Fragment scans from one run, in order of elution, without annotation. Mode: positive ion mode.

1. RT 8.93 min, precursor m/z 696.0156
over 33%: 696.0071 / 214.1557 / 692.8018 / 272.1923 / 692.1254 / 680.4908 / 243.1815 / 694.4584 / 301.2179 / 693.5332

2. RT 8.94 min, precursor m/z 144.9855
over 33%: 121.9654 / 131.9616
up to 8%: 123.9625 / 133.9599 / 98.9507

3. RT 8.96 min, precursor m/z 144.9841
over 33%: 121.9655 / 131.9607 / 144.9830
up to 8%: 103.9566

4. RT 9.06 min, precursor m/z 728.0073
over 33%: 728.0079
8 to 33%: 398.2962 / 267.8355 / 175.1351 / 726.4594 / 725.5199 / 726.1936 / 108.0864 / 518.9293 / 685.4492

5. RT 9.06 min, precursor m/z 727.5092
over 33%: 727.5117
8 to 33%: 724.5044 / 725.2499 / 725.0096 / 725.5045
up to 8%: 724.7474 / 725.1927 / 725.4299 / 117.0683 / 190.0205

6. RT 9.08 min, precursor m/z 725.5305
over 33%: 173.1505 / 723.5186 / 396.9326 / 393.1775 / 257.0415 / 266.9948 / 257.1457 / 292.2838 / 395.2456 / 372.2453

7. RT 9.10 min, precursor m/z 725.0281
over 33%: 243.1788 / 214.1497 / 722.0146 / 445.2742 / 299.0513 / 667.4127 / 723.5109 / 667.1534 / 685.4413 / 722.4220

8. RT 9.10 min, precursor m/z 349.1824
over 33%: 349.1860
8 to 33%: 347.1681
up to 8%: 347.2103 / 261.1574 / 114.9476 / 221.1140 / 305.1699 / 333.2040 / 347.1380

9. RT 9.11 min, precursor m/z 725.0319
over 33%: 117.0904 / 725.0284 / 108.0810 / 722.4769 / 723.5087 / 159.0812 / 470.3366 / 231.1382 / 297.6942 / 166.1032

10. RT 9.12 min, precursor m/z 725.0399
over 33%: 214.1539 / 190.9013 / 722.5071 / 685.4225 / 175.1321 / 722.1684 / 173.1608 / 723.0468 / 495.2632 / 369.9991

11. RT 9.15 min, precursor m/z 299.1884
over 33%: 90.9863 / 253.1817 / 279.2317 / 233.8775 / 109.0751 / 256.1436 / 262.2261 / 186.0862 / 297.1298 / 177.1135

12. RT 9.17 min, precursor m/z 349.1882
over 33%: 349.1834
8 to 33%: 347.1786
up to 8%: 243.0537 / 289.1436 / 123.0787 / 291.2268 / 263.1191 / 308.2104 / 332.1724

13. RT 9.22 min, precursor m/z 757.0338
over 33%: 757.0347
8 to 33%: 204.1535 / 755.0514 / 754.5431 / 665.4314 / 723.6783 / 753.5142 / 175.1294 / 195.8063 / 255.1424

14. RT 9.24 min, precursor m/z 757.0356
over 33%: 757.0349
8 to 33%: 755.5175 / 754.5762 / 452.0722 / 591.3123 / 604.9973 / 736.7312
up to 8%: 286.8346 / 416.2718 / 227.1228

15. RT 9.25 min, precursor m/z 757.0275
over 33%: 757.0270
8 to 33%: 753.0156 / 754.5259 / 754.9376 / 300.1834
up to 8%: 332.0200 / 754.0359 / 551.3906 / 755.0463 / 424.2907

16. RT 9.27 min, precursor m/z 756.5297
over 33%: 756.5306
up to 8%: 754.5582 / 699.4772 / 375.2686 / 214.1560 / 754.0598 / 718.6021 / 339.8697 / 366.0056 / 409.7800

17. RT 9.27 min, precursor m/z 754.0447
over 33%: 754.0467 / 506.3358 / 750.5279 / 167.1082 / 240.1675 / 680.0266 / 487.3497 / 489.3176 / 602.9163 / 320.3348

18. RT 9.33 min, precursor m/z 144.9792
over 33%: 121.9657 / 131.9606
8 to 33%: 144.9805
up to 8%: 133.9577 / 132.9636

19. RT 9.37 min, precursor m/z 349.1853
over 33%: 349.1841
8 to 33%: 347.1341
up to 8%: 303.2045 / 179.1036 / 251.0967 / 347.1784 / 330.1620 / 284.8134 / 147.1172 / 290.8375

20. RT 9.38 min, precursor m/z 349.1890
over 33%: 349.1873
8 to 33%: 347.1775
up to 8%: 115.9661 / 215.0594 / 347.1307 / 130.9615 / 321.1602

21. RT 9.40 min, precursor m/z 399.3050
over 33%: 399.3091
8 to 33%: 181.1563 / 81.0702 / 249.1508
up to 8%: 397.2234 / 217.0424 / 336.9689 / 212.0861 / 353.1819 / 173.0787

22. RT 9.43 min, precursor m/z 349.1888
over 33%: 349.1839
up to 8%: 184.8917 / 193.8855 / 333.2002 / 137.0602 / 291.1761 / 301.2227 / 139.0319 / 237.0891 / 249.1467

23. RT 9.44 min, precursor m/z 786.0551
over 33%: 786.0555
8 to 33%: 783.5670 / 783.0743 / 137.1051 / 782.0282
up to 8%: 782.5353 / 173.1550 / 233.1671 / 570.3206 / 307.1519

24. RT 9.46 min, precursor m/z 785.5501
over 33%: 785.5530
8 to 33%: 175.1338 / 99.0819
up to 8%: 173.1544 / 233.1779 / 782.0438 / 783.0679 / 783.5887 / 783.8679 / 740.5182

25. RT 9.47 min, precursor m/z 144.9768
over 33%: 121.9655
8 to 33%: 131.9608
up to 8%: 122.0568 / 123.9513 / 130.0554 / 127.9696 / 126.9593 / 133.9605

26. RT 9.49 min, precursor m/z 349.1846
over 33%: 349.1856
8 to 33%: 347.1826
up to 8%: 214.9455 / 80.9500 / 332.0826 / 109.0955 / 96.9183 / 190.1242 / 306.9914 / 308.2591

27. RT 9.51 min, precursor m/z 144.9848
over 33%: 121.9662 / 131.9612
8 to 33%: 144.9817
up to 8%: 103.9601 / 123.9743 / 122.9662

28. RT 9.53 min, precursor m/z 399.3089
over 33%: 399.3083
8 to 33%: 247.9341 / 115.9724 / 397.1973 / 397.3121
up to 8%: 315.9716 / 347.9753 / 148.9600 / 397.3562 / 183.0275

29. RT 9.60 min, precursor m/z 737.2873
over 33%: 569.3853 / 570.3915
8 to 33%: 570.7218 / 108.0828 / 461.3057 / 458.7019 / 101.0966 / 434.9512 / 647.5756 / 245.1303

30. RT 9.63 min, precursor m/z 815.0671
over 33%: 815.0770
8 to 33%: 812.5883 / 175.1286 / 525.8528 / 811.0489 / 117.0914 / 811.8192 / 632.6840 / 505.3322 / 350.2244

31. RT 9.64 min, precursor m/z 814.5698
over 33%: 814.5722
8 to 33%: 812.1012 / 233.1806 / 812.5906 / 554.3828 / 813.0593 / 786.5892
up to 8%: 737.5049 / 811.5342 / 768.5205

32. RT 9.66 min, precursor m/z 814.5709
over 33%: 814.5676
8 to 33%: 812.5468 / 812.1342 / 812.6016
up to 8%: 247.8272 / 677.4462 / 554.3702 / 227.0518 / 810.8967 / 811.5623

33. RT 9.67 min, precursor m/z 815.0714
over 33%: 815.0753
8 to 33%: 812.1036 / 811.5529 / 811.0567 / 582.8735
up to 8%: 333.1950 / 625.3810 / 314.1477 / 212.0929 / 796.8934

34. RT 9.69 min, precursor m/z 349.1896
over 33%: 349.1848
up to 8%: 347.2053 / 347.1314 / 113.1424 / 121.0997 / 123.0787 / 107.0475 / 143.9572 / 249.1061 / 333.2064

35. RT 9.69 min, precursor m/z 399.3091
over 33%: 399.3117
8 to 33%: 115.9645 / 181.0845
up to 8%: 397.2966 / 339.1786 / 372.2390 / 397.3261 / 133.9739 / 355.9682 / 190.9025

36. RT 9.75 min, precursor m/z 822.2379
over 33%: 822.2297 / 820.5794
8 to 33%: 818.5903 / 371.9096 / 820.0844 / 563.3790 / 602.9398 / 175.1342 / 819.6046 / 319.1092

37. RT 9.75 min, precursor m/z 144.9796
over 33%: 121.9651 / 131.9606
8 to 33%: 144.9813 / 123.9616
up to 8%: 133.9587 / 114.9567

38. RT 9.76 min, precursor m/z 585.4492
over 33%: 585.4513
8 to 33%: 414.9890 / 559.0105 / 583.2833
up to 8%: 200.8824 / 279.0990 / 121.1108 / 455.9814 / 557.9990 / 583.2422

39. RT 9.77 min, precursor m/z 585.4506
over 33%: 585.4511
8 to 33%: 583.2920
up to 8%: 327.1455 / 475.9970 / 558.0132 / 132.9881 / 529.3950 / 515.0096 / 245.9323 / 423.3631

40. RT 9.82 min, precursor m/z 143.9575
over 33%: 121.9645 / 131.9601
up to 8%: 116.9338 / 116.9715

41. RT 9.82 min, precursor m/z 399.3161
over 33%: 115.9631 / 131.9761 / 303.1485 / 397.1857 / 397.2820 / 237.1085 / 269.1323 / 353.9546 / 245.9579 / 390.9911

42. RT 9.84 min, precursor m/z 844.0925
over 33%: 844.0947 / 842.2394 / 840.0854
8 to 33%: 841.6193 / 841.5748 / 841.0852 / 298.1958 / 311.8822 / 840.3253 / 840.6085

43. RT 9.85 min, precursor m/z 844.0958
over 33%: 844.0916
8 to 33%: 840.3248 / 841.6025 / 840.0854 / 839.5895 / 826.3226 / 841.2430 / 842.0912
up to 8%: 99.0868 / 841.4543

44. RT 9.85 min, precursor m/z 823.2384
over 33%: 823.2402 / 498.3120 / 175.1355 / 821.5796 / 233.1734
8 to 33%: 275.8496 / 447.2951 / 493.3214 / 474.3183 / 496.3318

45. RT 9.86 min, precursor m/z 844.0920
over 33%: 844.0939
8 to 33%: 840.3317 / 841.1002 / 840.5783 / 841.5883
up to 8%: 173.0930 / 425.7827 / 842.5607 / 281.1807 / 493.6788

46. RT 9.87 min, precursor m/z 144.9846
over 33%: 121.9650 / 144.9826
8 to 33%: 131.9617
up to 8%: 133.9595 / 122.9653 / 115.9649

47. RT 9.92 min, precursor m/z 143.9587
over 33%: 121.9653
8 to 33%: 131.9613
up to 8%: 114.9635 / 92.9491 / 122.9693 / 118.0692 / 133.9790 / 115.9635 / 116.9757 / 109.8851

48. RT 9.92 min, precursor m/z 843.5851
over 33%: 841.5830 / 840.5724 / 173.0791 / 612.4113 / 115.1122 / 841.0587 / 839.6015 / 840.9030 / 679.4868 / 840.0938

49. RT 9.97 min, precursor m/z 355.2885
over 33%: 121.0673 / 209.0348 / 299.1803 / 285.1807 / 193.0761 / 137.0587 / 145.9660 / 188.9057 / 207.2413 / 256.1014

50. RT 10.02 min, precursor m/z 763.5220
over 33%: 101.0704
8 to 33%: 175.1328 / 696.9993 / 366.2428 / 376.2598 / 757.5125 / 546.3513 / 621.4541
up to 8%: 403.2746 / 724.7561

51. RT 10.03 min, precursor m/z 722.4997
over 33%: 685.4360
8 to 33%: 686.4421 / 663.4576 / 551.3257
up to 8%: 607.3893 / 439.2052 / 383.1418 / 664.4602 / 496.2763 / 440.2108

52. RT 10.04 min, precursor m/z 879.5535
over 33%: 217.1049
8 to 33%: 218.1094
up to 8%: 822.5734 / 822.9124 / 215.1006 / 860.7672 / 108.0863

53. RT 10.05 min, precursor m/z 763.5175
over 33%: 101.0702
8 to 33%: 102.0731
up to 8%: 429.2838 / 532.0436 / 255.1447 / 761.1721 / 492.9857 / 675.9919 / 103.1334 / 680.4340

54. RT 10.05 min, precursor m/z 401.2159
over 33%: 399.3083
8 to 33%: 352.6780 / 399.2051 / 353.1817 / 251.1209 / 278.0790 / 354.1739 / 280.0819 / 264.0468 / 233.0201

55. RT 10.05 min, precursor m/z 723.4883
over 33%: 685.4340 / 686.4397
8 to 33%: 663.4594
up to 8%: 439.2063 / 495.2641 / 664.4486 / 607.3909 / 687.4421 / 551.3298 / 552.3395

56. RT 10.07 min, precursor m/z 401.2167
over 33%: 399.3107
8 to 33%: 352.6808 / 253.0984 / 117.9610 / 278.0842 / 353.1811 / 344.6700 / 97.0664 / 350.1866 / 398.9263

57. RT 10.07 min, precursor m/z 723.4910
over 33%: 685.4371 / 686.4389
8 to 33%: 663.4575 / 495.2676
up to 8%: 383.1436 / 664.4572 / 551.3302 / 687.4407 / 327.0802 / 496.2627

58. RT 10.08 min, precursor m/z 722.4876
over 33%: 685.4362
8 to 33%: 686.4438 / 663.4526 / 664.4566
up to 8%: 495.2621 / 551.3274 / 607.3887 / 439.2059 / 496.2731 / 665.4577

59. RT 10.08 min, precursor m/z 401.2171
over 33%: 399.3040 / 352.6794
8 to 33%: 353.1751 / 280.0741 / 397.2413 / 360.2035 / 399.2112 / 378.0020
up to 8%: 279.0910 / 262.0305

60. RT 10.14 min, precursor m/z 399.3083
over 33%: 399.3081
8 to 33%: 397.2871 / 367.9959 / 247.9307 / 397.3460 / 123.0450 / 117.9585 / 397.2363
up to 8%: 289.9652 / 395.9553

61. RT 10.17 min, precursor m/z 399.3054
over 33%: 399.3089
8 to 33%: 397.1846 / 375.9694 / 377.9978
up to 8%: 331.9453 / 397.3407 / 159.9762 / 367.9969 / 117.9569 / 138.0629

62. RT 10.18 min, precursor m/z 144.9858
over 33%: 121.9654 / 144.9825 / 131.9614
up to 8%: 123.9650 / 133.9604 / 103.9581

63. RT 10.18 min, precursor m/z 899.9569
over 33%: 899.9553
8 to 33%: 826.0750 / 887.4579 / 641.8593 / 855.0843 / 409.2783 / 191.0221 / 253.0465 / 853.6666
up to 8%: 244.1699

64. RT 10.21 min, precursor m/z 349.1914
over 33%: 347.1842 / 347.1619 / 80.9478 / 291.2694
8 to 33%: 333.1996 / 238.0222 / 277.1822 / 347.2317 / 218.9896 / 291.2244

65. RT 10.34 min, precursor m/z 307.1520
over 33%: 305.1553
8 to 33%: 307.1518
up to 8%: 190.1294 / 80.0374

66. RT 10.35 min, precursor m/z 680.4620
over 33%: 680.4654 / 678.9612 / 289.1451 / 543.4291
8 to 33%: 545.3910 / 142.0162 / 669.7076 / 99.0786 / 368.2451 / 237.1032

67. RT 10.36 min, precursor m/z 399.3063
over 33%: 399.3095
8 to 33%: 159.9717 / 209.0776 / 192.0907 / 397.2038 / 243.9383
up to 8%: 176.0315 / 366.1317 / 247.9395 / 119.9545

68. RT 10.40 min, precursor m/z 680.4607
over 33%: 680.4671
8 to 33%: 313.7110 / 545.9080 / 267.1729 / 495.3178 / 307.7011 / 677.4373 / 677.1556 / 244.1616 / 466.3152

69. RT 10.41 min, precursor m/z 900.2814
over 33%: 855.1038 / 316.1964 / 896.6096 / 895.9202 / 898.6793 / 496.3639 / 768.0369 / 185.0275 / 416.2048 / 738.4814

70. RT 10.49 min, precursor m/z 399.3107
over 33%: 399.3051
8 to 33%: 117.9599 / 131.9740 / 377.9965 / 248.9216
up to 8%: 397.2908 / 115.9598 / 379.3191 / 395.9482 / 363.9481

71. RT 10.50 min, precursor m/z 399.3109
over 33%: 399.3059
8 to 33%: 397.2973 / 115.9647 / 179.9503 / 123.0456 / 368.0013
up to 8%: 149.9765 / 248.9738 / 117.9594 / 397.2166
